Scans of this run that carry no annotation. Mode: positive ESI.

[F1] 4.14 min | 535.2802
m/z=337.256 height=23, m/z=462.272 height=100, m/z=463.277 height=27
m/z=464.273 height=10, m/z=480.284 height=8, m/z=500.218 height=27
m/z=501.229 height=7, m/z=502.257 height=6, m/z=518.230 height=19
m/z=520.262 height=16

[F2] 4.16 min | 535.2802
m/z=337.256 height=26, m/z=338.262 height=5, m/z=462.273 height=100
m/z=463.276 height=31, m/z=464.274 height=10, m/z=480.285 height=8
m/z=481.249 height=7, m/z=500.220 height=29, m/z=501.222 height=8
m/z=518.231 height=16

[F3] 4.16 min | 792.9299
m/z=337.255 height=11, m/z=462.272 height=100, m/z=463.276 height=31
m/z=464.276 height=9, m/z=480.283 height=60, m/z=481.287 height=19
m/z=498.294 height=46, m/z=499.298 height=16, m/z=516.306 height=21
m/z=517.311 height=7

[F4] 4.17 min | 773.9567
m/z=337.256 height=9, m/z=462.273 height=100, m/z=463.275 height=28
m/z=464.278 height=10, m/z=480.284 height=73, m/z=481.288 height=20
m/z=498.294 height=65, m/z=499.297 height=18, m/z=516.305 height=31
m/z=517.310 height=10

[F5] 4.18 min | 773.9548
m/z=337.256 height=8, m/z=462.271 height=100, m/z=463.275 height=31
m/z=464.275 height=10, m/z=480.283 height=73, m/z=481.286 height=22
m/z=498.293 height=66, m/z=499.298 height=20, m/z=516.303 height=35
m/z=517.308 height=9

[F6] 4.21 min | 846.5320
m/z=146.166 height=64, m/z=462.269 height=62, m/z=463.271 height=16
m/z=480.278 height=55, m/z=481.289 height=17, m/z=498.291 height=52
m/z=516.302 height=37, m/z=661.460 height=100, m/z=662.464 height=34
m/z=663.463 height=17

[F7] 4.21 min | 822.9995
m/z=462.267 height=70, m/z=463.274 height=19, m/z=480.280 height=39
m/z=498.295 height=25, m/z=499.291 height=22, m/z=500.298 height=13
m/z=516.301 height=23, m/z=614.390 height=100, m/z=615.391 height=31
m/z=616.401 height=9

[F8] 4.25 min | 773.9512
m/z=337.255 height=9, m/z=462.271 height=100, m/z=463.274 height=29
m/z=464.273 height=8, m/z=480.281 height=70, m/z=481.285 height=21
m/z=498.292 height=64, m/z=499.295 height=19, m/z=516.303 height=35
m/z=517.307 height=11

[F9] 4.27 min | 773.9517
m/z=337.254 height=9, m/z=462.270 height=100, m/z=463.273 height=28
m/z=464.272 height=8, m/z=480.281 height=71, m/z=481.284 height=21
m/z=498.291 height=67, m/z=499.294 height=20, m/z=516.302 height=36
m/z=517.305 height=12

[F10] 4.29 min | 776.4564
m/z=337.253 height=9, m/z=462.269 height=100, m/z=463.272 height=31
m/z=464.270 height=8, m/z=480.280 height=67, m/z=481.283 height=21
m/z=498.291 height=58, m/z=499.294 height=19, m/z=516.301 height=32
m/z=517.305 height=11

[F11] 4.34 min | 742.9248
m/z=337.253 height=15, m/z=338.250 height=9, m/z=355.268 height=9
m/z=462.191 height=11, m/z=462.269 height=100, m/z=463.269 height=34
m/z=464.267 height=7, m/z=465.268 height=9, m/z=480.276 height=31
m/z=498.272 height=11

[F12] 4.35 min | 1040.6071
m/z=462.272 height=45, m/z=463.264 height=26, m/z=480.276 height=36
m/z=481.288 height=18, m/z=498.291 height=93, m/z=516.298 height=93
m/z=517.303 height=31, m/z=1031.594 height=100, m/z=1032.606 height=74
m/z=1033.588 height=26

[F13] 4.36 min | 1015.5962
m/z=337.253 height=13, m/z=462.271 height=100, m/z=463.271 height=29
m/z=480.280 height=81, m/z=481.283 height=18, m/z=482.278 height=13
m/z=498.289 height=55, m/z=499.303 height=17, m/z=516.299 height=24
m/z=517.309 height=8

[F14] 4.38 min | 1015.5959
m/z=337.253 height=16, m/z=462.268 height=100, m/z=463.279 height=27
m/z=464.262 height=9, m/z=480.280 height=67, m/z=481.283 height=27
m/z=498.297 height=65, m/z=499.301 height=13, m/z=516.304 height=24
m/z=517.304 height=15

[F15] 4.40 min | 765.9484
m/z=337.260 height=17, m/z=462.269 height=100, m/z=463.276 height=29
m/z=464.277 height=12, m/z=480.280 height=53, m/z=481.285 height=15
m/z=498.289 height=70, m/z=499.291 height=13, m/z=516.301 height=27
m/z=517.304 height=18

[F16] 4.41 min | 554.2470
m/z=162.102 height=5, m/z=183.142 height=5, m/z=209.133 height=5
m/z=227.118 height=4, m/z=227.180 height=4, m/z=229.154 height=4
m/z=302.144 height=3, m/z=536.233 height=14, m/z=537.258 height=4
m/z=554.250 height=100

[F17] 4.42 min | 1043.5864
m/z=462.269 height=64, m/z=480.280 height=100, m/z=498.290 height=78
m/z=499.296 height=28, m/z=516.300 height=100, m/z=517.307 height=38
m/z=518.306 height=23, m/z=1031.590 height=99, m/z=1032.594 height=71
m/z=1033.583 height=48

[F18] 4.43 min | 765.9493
m/z=462.268 height=100, m/z=463.271 height=30, m/z=464.227 height=11
m/z=464.278 height=15, m/z=480.279 height=86, m/z=481.288 height=42
m/z=482.279 height=20, m/z=498.291 height=50, m/z=499.301 height=22
m/z=516.303 height=38

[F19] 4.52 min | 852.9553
m/z=462.276 height=18, m/z=463.276 height=7, m/z=480.283 height=26
m/z=498.293 height=44, m/z=499.296 height=13, m/z=516.301 height=25
m/z=517.306 height=7, m/z=674.319 height=100, m/z=675.323 height=46
m/z=676.322 height=13

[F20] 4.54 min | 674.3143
m/z=126.015 height=9, m/z=165.089 height=8, m/z=197.133 height=8
m/z=279.169 height=8, m/z=335.245 height=17, m/z=460.237 height=16
m/z=549.301 height=34, m/z=550.300 height=12, m/z=656.299 height=15
m/z=674.314 height=100

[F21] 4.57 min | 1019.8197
m/z=462.269 height=40, m/z=463.273 height=17, m/z=480.277 height=48
m/z=481.277 height=17, m/z=498.293 height=100, m/z=499.292 height=23
m/z=500.297 height=11, m/z=516.301 height=73, m/z=517.299 height=19
m/z=1016.585 height=13

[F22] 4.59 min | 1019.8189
m/z=462.269 height=60, m/z=463.285 height=20, m/z=480.277 height=69
m/z=481.286 height=34, m/z=498.285 height=82, m/z=499.290 height=29
m/z=500.279 height=14, m/z=516.295 height=100, m/z=517.301 height=51
m/z=1013.571 height=14

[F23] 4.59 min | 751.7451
m/z=290.132 height=30, m/z=318.130 height=20, m/z=337.250 height=27
m/z=352.150 height=17, m/z=462.268 height=100, m/z=463.266 height=37
m/z=464.267 height=20, m/z=480.272 height=27, m/z=498.293 height=17
m/z=516.315 height=11

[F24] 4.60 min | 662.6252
m/z=130.086 height=11, m/z=147.111 height=23, m/z=159.094 height=7
m/z=187.107 height=25, m/z=188.068 height=8, m/z=205.094 height=9
m/z=302.150 height=100, m/z=303.149 height=11, m/z=462.267 height=16
m/z=480.264 height=10

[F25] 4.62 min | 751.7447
m/z=290.132 height=19, m/z=318.120 height=16, m/z=337.253 height=19
m/z=430.295 height=12, m/z=462.266 height=100, m/z=463.264 height=19
m/z=480.279 height=54, m/z=481.288 height=12, m/z=498.286 height=42
m/z=516.301 height=20

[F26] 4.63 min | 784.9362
m/z=462.266 height=100, m/z=463.269 height=36, m/z=464.274 height=26
m/z=480.279 height=66, m/z=481.282 height=12, m/z=498.291 height=35
m/z=516.298 height=26, m/z=533.344 height=9, m/z=538.281 height=24
m/z=539.294 height=14

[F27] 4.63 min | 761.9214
m/z=213.169 height=9, m/z=270.111 height=9, m/z=337.244 height=15
m/z=462.266 height=100, m/z=463.270 height=16, m/z=480.278 height=46
m/z=481.274 height=13, m/z=498.289 height=20, m/z=516.294 height=17
m/z=585.262 height=9

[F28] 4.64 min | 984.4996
m/z=126.022 height=8, m/z=337.251 height=14, m/z=462.267 height=100
m/z=463.275 height=22, m/z=464.266 height=16, m/z=480.277 height=91
m/z=481.283 height=24, m/z=498.289 height=66, m/z=499.292 height=16
m/z=516.302 height=21

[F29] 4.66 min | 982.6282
m/z=337.253 height=10, m/z=430.295 height=11, m/z=462.266 height=100
m/z=463.272 height=28, m/z=480.279 height=94, m/z=481.281 height=32
m/z=498.288 height=67, m/z=499.293 height=19, m/z=516.302 height=40
m/z=517.302 height=10

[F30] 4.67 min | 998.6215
m/z=430.294 height=21, m/z=462.267 height=76, m/z=463.272 height=31
m/z=464.268 height=12, m/z=480.277 height=100, m/z=481.282 height=21
m/z=498.286 height=64, m/z=499.292 height=12, m/z=516.304 height=50
m/z=517.302 height=12

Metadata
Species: Mus musculus
Mass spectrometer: maXis
Preparation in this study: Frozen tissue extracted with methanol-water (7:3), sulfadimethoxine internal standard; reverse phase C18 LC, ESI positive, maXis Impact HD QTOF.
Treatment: gavage of phenylalanocholic, leucocholic and tyrosocholic acid mix
Material: gall bladder
Method: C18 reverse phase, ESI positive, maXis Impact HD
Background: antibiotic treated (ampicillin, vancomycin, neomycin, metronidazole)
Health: healthy
Extract: methanol-water (7:3)
Title: Antibiotic Mice All Tissue
MassIVE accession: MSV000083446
